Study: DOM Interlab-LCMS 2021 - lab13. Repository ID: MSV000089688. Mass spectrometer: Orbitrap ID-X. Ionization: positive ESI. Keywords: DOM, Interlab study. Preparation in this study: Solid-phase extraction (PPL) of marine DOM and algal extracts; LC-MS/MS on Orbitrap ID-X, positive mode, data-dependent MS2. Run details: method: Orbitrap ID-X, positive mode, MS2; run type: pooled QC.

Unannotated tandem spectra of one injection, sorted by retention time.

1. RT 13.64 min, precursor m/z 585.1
87.1 4
89.1 96
90.2 4
130.2 9
131.2 2
133.2 86
134.2 6
173.5 3
177.3 26
178.3 3
221.4 5
239.4 2
283.5 5
327.5 5
371.6 100
372.6 22
568.0 2
585.1 26

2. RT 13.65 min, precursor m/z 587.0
87.1 5
89.1 100
90.2 24
91.2 7
130.2 9
133.2 74
134.2 29
135.2 9
173.5 30
177.3 19
178.3 10
179.3 5
371.6 32
372.6 48
373.6 62
374.6 12
570.0 5
587.1 33

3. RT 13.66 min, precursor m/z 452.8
89.1 46
130.2 4
133.2 38
151.2 4
177.3 7
195.3 4
239.4 100
240.4 8
435.8 3

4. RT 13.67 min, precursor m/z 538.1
281.6 34
282.6 100
283.6 21
299.6 34
300.6 8
538.1 30

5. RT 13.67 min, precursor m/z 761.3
87.1 8
89.1 72
90.2 3
130.2 4
131.2 5
133.2 100
134.2 4
173.5 5
173.5 3
175.3 5
177.3 35
221.4 6
283.5 4
309.5 4
547.9 71
548.9 23
744.3 3
761.3 67

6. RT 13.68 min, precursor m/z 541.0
89.1 72
90.2 4
130.2 8
133.2 75
134.2 5
177.3 19
221.4 4
239.4 4
283.5 5
327.5 100
328.5 20
523.9 3
541.0 16

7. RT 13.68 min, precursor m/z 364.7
71.2 16
73.1 77
85.2 11
89.1 71
90.2 3
107.2 5
130.2 4
133.2 20
151.2 100
152.3 4
173.5 4
179.3 6
319.6 18
320.6 3
347.6 9

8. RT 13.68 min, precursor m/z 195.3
81.4 4
89.1 100
93.3 4
107.2 5
112.7 4
114.1 5
120.8 4
130.2 12
133.2 26
136.2 7
138.2 10
151.2 8
154.3 11
155.1 11
165.4 5
173.5 23
195.3 5
195.3 19

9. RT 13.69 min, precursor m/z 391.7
65.3 5
71.2 8
87.1 7
89.1 97
91.3 4
93.9 4
107.2 12
133.2 58
149.2 39
151.2 14
165.4 5
167.2 5
173.5 16
175.3 5
177.3 6
195.3 100
196.3 11
246.7 4

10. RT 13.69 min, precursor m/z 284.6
57.1 11
60.1 12
66.2 6
70.6 5
71.2 11
76.3 8
89.1 7
146.8 10
146.9 9
146.9 5
168.6 5
172.3 17
173.5 6
185.1 13
257.2 8
259.8 6
284.6 100
284.6 9

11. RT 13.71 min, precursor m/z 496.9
89.1 54
130.2 6
133.2 47
134.2 3
177.3 15
195.3 4
239.4 3
283.5 100
284.5 12
479.9 3
496.9 6

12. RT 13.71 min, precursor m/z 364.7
71.2 4
73.1 16
85.2 3
89.1 67
90.2 2
107.2 3
130.2 4
133.2 13
151.2 100
152.3 5
173.5 6
319.6 5

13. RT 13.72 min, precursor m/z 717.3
87.1 11
89.1 100
90.2 4
130.2 11
131.2 4
133.2 93
134.2 5
173.5 5
175.3 4
177.3 30
221.4 7
283.5 5
415.7 3
459.7 4
503.8 71
504.8 22
700.2 3
717.3 59

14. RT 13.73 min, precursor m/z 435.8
71.2 4
85.2 3
86.0 3
87.1 10
89.1 100
133.2 64
134.2 5
149.2 5
151.2 7
173.5 19
177.3 14
195.3 35
239.4 84
240.4 5
276.6 3
356.3 3
394.7 3
435.7 4

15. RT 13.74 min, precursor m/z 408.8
89.1 80
90.2 20
91.2 12
133.2 46
134.2 20
135.2 10
146.8 5
146.9 6
151.2 6
152.3 6
173.5 8
177.3 7
195.3 100
196.3 96
197.3 69
239.4 17
333.5 5
343.6 6

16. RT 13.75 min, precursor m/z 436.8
87.1 28
89.1 61
90.2 7
130.2 8
133.2 49
134.2 10
173.5 13
173.5 25
177.3 9
195.3 100
196.3 13
239.4 47
240.4 23
269.5 13
280.6 6
283.5 7
308.0 6
436.8 22

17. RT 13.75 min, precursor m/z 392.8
87.1 21
89.1 100
90.2 19
107.2 11
130.2 6
133.2 44
134.2 14
149.2 6
151.2 30
173.5 6
173.5 15
177.3 8
195.3 76
196.3 43
197.3 5
322.6 5
351.6 8
374.3 5

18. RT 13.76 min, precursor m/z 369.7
69.4 1
71.4 1
86.1 2
134.8 1
173.5 6
176.0 1
177.3 2
178.2 1
181.2 1
308.6 1
324.6 3
369.6 28
369.7 100
369.8 3
369.8 21

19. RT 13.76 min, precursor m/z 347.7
71.2 3
85.2 4
89.1 100
91.1 4
107.2 3
113.2 4
123.5 2
130.1 3
130.2 4
133.2 14
137.2 7
140.0 2
146.8 4
146.9 3
151.2 89
173.5 8
210.4 3
254.5 3

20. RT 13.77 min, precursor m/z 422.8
71.2 8
73.1 9
85.2 7
87.1 81
89.1 53
127.2 9
133.2 25
149.2 6
151.2 7
173.5 11
177.3 6
195.3 100
196.3 6
209.3 9
211.4 7
377.7 8
422.8 6
422.8 11

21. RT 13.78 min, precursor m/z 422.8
71.2 8
73.1 7
87.1 64
89.1 35
127.2 11
133.2 25
149.2 7
151.2 9
173.5 24
173.5 10
195.3 100
196.3 6
209.3 7
211.4 6
211.4 10
239.4 8
255.5 8
422.8 6

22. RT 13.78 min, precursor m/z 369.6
61.9 1
122.0 1
173.5 4
177.3 5
180.1 1
192.0 1
231.8 1
259.8 1
324.6 4
333.5 1
369.6 75
369.7 100
369.8 4
369.8 15

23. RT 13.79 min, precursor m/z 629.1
87.1 6
89.1 100
90.2 4
130.2 10
131.2 3
133.2 96
134.2 5
173.5 5
177.3 30
221.4 6
283.5 3
327.5 4
371.6 5
415.7 94
416.7 21
612.1 4
629.0 3
629.1 47

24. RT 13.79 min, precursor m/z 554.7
73.1 7
91.1 10
114.2 21
173.5 5
223.3 67
224.3 12
225.3 17
264.4 6
285.3 32
286.3 8
297.4 9
299.4 40
300.4 9
355.4 100
356.4 42
371.5 76
372.5 35
373.5 9

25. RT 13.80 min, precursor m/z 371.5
73.1 50
89.1 4
91.1 68
114.2 34
144.7 4
146.8 5
173.5 5
269.2 12
281.3 7
285.3 100
286.3 17
299.4 15
303.3 8
355.4 78
356.4 22
371.6 13
371.6 9
371.7 12

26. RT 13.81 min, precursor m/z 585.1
87.1 4
89.1 83
90.2 4
130.2 8
133.2 76
134.2 6
177.3 23
178.3 2
221.4 4
239.4 3
283.5 5
327.5 4
371.6 100
372.6 22
568.0 5
569.0 3
585.1 30

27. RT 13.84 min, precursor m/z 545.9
84.5 3
88.9 3
100.5 3
116.8 4
122.2 3
146.9 3
162.5 4
173.5 30
222.3 4
255.5 4
259.5 5
389.8 4
545.9 100

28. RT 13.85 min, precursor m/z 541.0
87.1 2
89.1 66
90.2 3
130.2 7
133.2 73
134.2 5
177.3 19
221.4 4
239.4 5
283.5 5
327.5 100
328.5 21
523.9 6
524.9 3
541.0 18

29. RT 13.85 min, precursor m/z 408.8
89.1 61
90.2 12
107.2 5
130.2 3
133.2 34
134.2 11
151.2 6
173.5 6
177.3 3
178.3 3
195.3 100
196.3 50
197.3 5
239.4 2
392.7 4

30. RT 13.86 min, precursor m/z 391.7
71.2 5
87.1 5
89.1 86
90.2 3
107.2 7
130.2 5
133.2 46
134.2 3
146.8 2
146.9 3
149.2 12
151.2 11
172.4 2
173.5 4
177.3 8
195.3 100
196.3 7
351.6 4

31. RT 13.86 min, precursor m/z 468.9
89.1 68
130.2 8
133.2 54
134.2 3
173.5 2
177.3 18
195.3 5
239.4 10
283.5 100
284.5 12
451.8 10
452.8 2
468.9 7

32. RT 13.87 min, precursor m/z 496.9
89.1 56
130.2 6
133.2 47
134.2 3
177.3 16
195.3 4
239.4 4
283.5 100
284.5 12
479.9 6
480.9 2
496.9 7

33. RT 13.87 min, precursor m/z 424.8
89.1 63
130.2 3
133.2 52
151.2 4
173.5 2
173.5 6
177.3 7
195.3 12
239.4 100
240.4 8
407.7 12
408.7 3

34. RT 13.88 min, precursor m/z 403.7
105.1 9
147.2 13
148.2 100
149.2 6
165.3 39
166.3 3
281.6 26
282.6 13
282.6 5
403.7 22

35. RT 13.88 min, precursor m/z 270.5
57.1 5
69.1 2
80.6 2
102.2 5
103.7 2
105.9 2
116.2 3
136.7 2
158.3 2
158.3 2
173.5 5
173.5 4
182.8 2
230.5 7
242.1 2
253.4 5
270.5 100
270.6 17

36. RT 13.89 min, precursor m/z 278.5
146.8 2
146.9 2
151.2 27
166.3 55
173.5 5
201.2 36
213.5 2
219.3 100
278.5 67

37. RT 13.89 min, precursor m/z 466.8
71.2 11
87.1 16
89.1 61
103.1 20
103.2 13
133.2 41
151.2 8
173.5 20
173.5 23
177.3 7
207.3 7
211.4 12
239.4 100
385.6 17
425.7 35
426.7 9
449.8 6
466.9 17

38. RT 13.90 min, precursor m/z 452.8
89.1 49
130.2 5
133.2 43
134.2 2
151.2 4
177.3 8
195.3 4
239.4 100
240.4 8
435.8 6

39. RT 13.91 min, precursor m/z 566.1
173.5 5
281.6 37
282.6 99
283.6 19
299.6 35
300.6 6
309.6 34
310.6 100
311.6 22
327.7 35
328.7 8
566.1 2
566.1 78

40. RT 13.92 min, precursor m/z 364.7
71.2 5
85.2 4
89.1 61
107.2 3
130.2 7
133.2 12
151.2 100
152.3 5
173.5 4

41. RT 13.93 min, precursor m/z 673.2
85.2 9
87.1 8
89.1 100
117.2 7
130.2 5
131.2 5
133.2 79
173.5 7
175.3 5
177.3 30
221.4 5
285.6 7
329.6 6
459.7 57
460.7 9
656.2 35
657.2 17
673.2 78

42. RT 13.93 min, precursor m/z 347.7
69.1 11
71.2 58
78.9 4
85.2 40
87.2 7
89.1 100
91.1 5
97.2 9
103.2 10
107.2 7
113.2 6
130.2 11
133.2 18
137.2 10
151.2 94
173.5 13
173.5 6
271.5 4

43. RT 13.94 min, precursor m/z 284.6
57.1 6
71.7 5
75.0 5
89.1 6
98.4 5
100.1 5
105.6 4
173.5 11
228.5 100
284.6 42
284.6 6

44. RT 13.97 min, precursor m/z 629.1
85.2 8
87.1 6
89.1 100
117.2 5
130.2 10
133.2 84
173.5 7
177.3 26
221.4 7
285.6 6
327.5 4
329.6 4
415.7 48
416.7 12
612.1 27
613.1 13
629.0 15
629.1 47

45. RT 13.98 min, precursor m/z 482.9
89.1 69
90.2 2
130.2 3
133.2 50
134.2 2
173.5 3
177.3 16
195.3 5
239.4 4
283.5 100
284.5 13
465.8 7
466.8 2
482.9 7

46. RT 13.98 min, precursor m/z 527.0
87.1 3
89.1 71
90.2 4
130.2 6
133.2 71
134.2 4
173.5 4
173.5 4
177.3 20
221.4 3
239.4 5
283.5 6
327.5 100
328.5 18
509.9 6
510.9 3
527.0 20

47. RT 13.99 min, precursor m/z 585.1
85.2 7
87.1 4
89.1 100
117.2 4
133.2 75
134.2 6
173.5 5
177.3 23
221.4 7
283.5 6
285.6 4
327.5 4
329.6 4
371.6 59
372.6 13
568.0 24
569.0 16
585.1 33

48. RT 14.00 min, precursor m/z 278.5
66.5 2
76.5 2
99.2 2
132.2 2
147.1 2
151.2 15
166.3 44
173.5 2
201.2 29
219.3 100
278.5 53

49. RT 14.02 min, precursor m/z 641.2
96.0 4
108.7 3
109.1 3
111.2 3
140.3 3
157.8 3
168.2 4
173.5 25
197.6 3
206.7 4
251.7 3
254.3 3
256.5 5
283.5 100
284.5 88
285.6 8
289.1 4
323.2 4

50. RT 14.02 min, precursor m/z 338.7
69.1 40
71.2 24
81.2 24
83.2 30
95.2 23
97.2 36
109.2 18
111.2 17
114.2 14
121.2 12
135.3 17
149.3 13
173.5 64
298.6 24
303.6 23
321.6 31
324.4 7
338.7 100

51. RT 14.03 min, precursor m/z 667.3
81.2 3
83.2 2
164.6 2
173.5 12
173.6 2
214.4 2
216.4 2
281.5 2
283.5 100
284.5 20
309.6 85
310.6 18
311.6 6
393.8 2
504.6 2
574.1 2
636.8 2
667.3 92

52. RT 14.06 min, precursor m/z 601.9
89.1 26
130.2 5
133.2 25
134.2 6
135.2 100
136.2 7
161.3 10
173.5 30
177.3 10
189.2 56
190.2 6
269.4 9
321.5 10
415.7 12
416.7 16
561.1 6
602.1 24
602.1 5

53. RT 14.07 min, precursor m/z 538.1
71.2 5
85.2 3
87.1 2
89.1 75
130.2 3
133.2 69
177.3 17
221.4 3
239.4 4
282.6 4
282.6 3
283.5 3
283.6 7
284.6 6
285.6 3
327.5 100
523.9 24

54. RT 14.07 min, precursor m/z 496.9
71.2 8
85.2 7
89.1 93
90.2 4
130.2 9
133.2 66
134.2 3
173.5 4
177.3 21
195.3 5
239.4 4
283.5 100
284.5 12
285.6 4
329.6 3
479.9 43
480.9 14
496.9 12

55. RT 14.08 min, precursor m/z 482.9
89.1 64
130.2 2
133.2 46
134.2 3
173.5 3
177.3 17
195.3 4
239.4 4
283.5 100
284.5 11
465.8 6
482.9 7

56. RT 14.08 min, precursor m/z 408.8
71.2 15
85.2 10
89.1 86
90.2 3
107.2 6
130.2 8
133.2 46
151.2 9
173.5 4
177.3 10
195.3 100
196.3 7
391.7 57
392.7 13

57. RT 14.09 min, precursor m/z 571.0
87.1 4
89.1 96
90.2 3
133.2 85
134.2 6
173.5 8
177.3 28
178.3 4
183.4 2
221.4 5
239.4 3
283.5 4
327.5 5
371.6 100
372.6 27
554.0 6
555.0 2
571.0 29

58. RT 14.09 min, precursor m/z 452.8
71.2 12
73.1 2
83.2 3
85.2 11
89.1 90
90.2 3
130.2 8
133.2 63
151.2 7
177.3 14
195.3 5
239.4 100
240.4 8
285.6 4
329.6 2
435.8 72
436.8 14
452.8 3

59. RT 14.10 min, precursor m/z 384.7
69.1 12
71.2 5
81.2 8
83.2 15
95.2 9
97.2 15
100.2 5
109.2 5
111.2 6
114.2 5
121.2 6
128.2 5
135.3 7
149.3 6
303.6 13
321.6 20
338.7 100
339.7 23

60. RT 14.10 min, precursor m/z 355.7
66.0 3
71.1 100
72.1 55
89.2 46
94.5 3
96.7 3
110.2 3
146.8 3
146.9 5
173.5 6
231.2 3
301.4 3
309.2 4
310.6 40
311.6 4
327.7 8
355.6 27
355.7 14

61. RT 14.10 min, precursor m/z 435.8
71.2 19
73.1 7
85.2 15
87.1 16
89.1 100
104.7 7
130.2 16
133.2 61
151.2 14
173.5 11
173.5 36
177.3 18
195.3 17
216.6 7
239.4 35
391.7 15
435.7 8
435.8 16

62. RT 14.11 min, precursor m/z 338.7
69.1 29
71.2 15
81.2 19
83.2 36
85.2 10
95.2 20
97.2 33
100.2 11
109.2 14
111.2 14
114.2 12
121.2 11
135.3 14
149.3 12
303.6 20
321.6 31
338.7 100

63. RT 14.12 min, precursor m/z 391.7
71.2 20
73.1 3
83.2 3
85.2 13
87.1 8
89.1 100
91.1 3
97.2 3
107.2 7
130.2 5
133.2 43
149.2 12
151.2 9
173.5 4
173.5 11
177.3 11
195.3 55
391.7 17

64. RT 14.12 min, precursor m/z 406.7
87.1 1
89.1 2
130.1 3
137.3 2
146.8 2
146.8 2
146.9 2
162.8 2
173.5 3
195.3 2
219.9 1
239.4 2
243.6 1
360.7 46
361.7 9
406.7 4
406.7 100
406.8 2

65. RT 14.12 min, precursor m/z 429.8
69.6 6
84.5 6
89.1 8
99.3 6
109.2 7
123.2 6
173.5 38
179.8 7
191.3 12
245.6 6
262.6 6
311.6 14
317.7 6
321.6 12
338.7 100
339.7 18
385.9 7
429.7 41

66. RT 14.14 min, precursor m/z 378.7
69.1 12
71.2 9
73.1 5
81.2 10
83.2 14
89.1 12
95.2 9
97.2 16
111.2 8
114.2 7
121.2 6
135.3 10
149.3 6
151.2 12
195.3 6
303.6 12
321.6 21
338.7 100

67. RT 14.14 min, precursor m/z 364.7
69.1 2
71.2 23
85.2 14
89.1 93
90.2 3
97.2 3
107.2 5
130.2 10
133.2 28
151.2 100
152.3 4
173.5 2
285.6 3
347.7 44
348.7 10

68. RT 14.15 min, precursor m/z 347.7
71.2 26
85.2 18
89.1 100
90.2 2
91.1 2
97.2 3
107.2 5
130.2 6
133.2 21
137.2 3
151.2 48
152.3 2
173.5 2
347.7 3

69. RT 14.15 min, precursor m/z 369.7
67.0 2
67.9 2
85.2 12
86.1 40
103.2 24
103.6 2
142.4 2
173.5 5
206.7 2
233.1 2
309.6 8
310.6 11
311.6 2
324.6 4
369.6 2
369.7 100
369.7 15
369.8 23

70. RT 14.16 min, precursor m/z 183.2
57.0 7
60.0 35
73.0 4
101.1 29
106.7 2
114.1 39
119.1 100
129.1 5
132.1 5
140.1 3
141.1 3
142.1 5
142.1 95
143.3 2
155.1 3
173.5 3
183.2 5
183.4 3

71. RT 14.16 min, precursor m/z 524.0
89.1 6
133.2 7
173.5 29
254.5 8
267.5 38
268.5 95
269.5 17
281.6 28
282.6 100
283.6 19
285.6 29
295.6 7
296.6 6
299.6 31
300.6 5
313.6 7
524.0 63
524.1 27

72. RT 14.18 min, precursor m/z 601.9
89.1 47
133.2 44
135.2 56
161.3 14
173.5 17
189.2 16
215.3 100
216.3 14
256.4 74
257.4 15
295.4 76
296.4 19
415.7 16
416.7 20
471.7 41
472.7 18
561.1 13
602.1 19

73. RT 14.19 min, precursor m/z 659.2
87.1 7
89.1 82
127.6 4
130.2 6
133.2 100
134.2 7
173.5 9
173.5 38
177.3 32
193.9 4
283.5 5
283.5 4
327.5 5
459.7 90
460.7 22
621.2 4
642.1 9
659.2 64

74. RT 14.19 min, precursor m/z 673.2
87.1 8
89.1 100
101.3 6
118.0 6
133.2 88
134.2 6
173.5 18
173.5 9
173.6 9
177.3 31
178.0 7
221.4 6
323.3 6
446.6 6
457.1 7
459.7 73
460.7 21
673.2 56
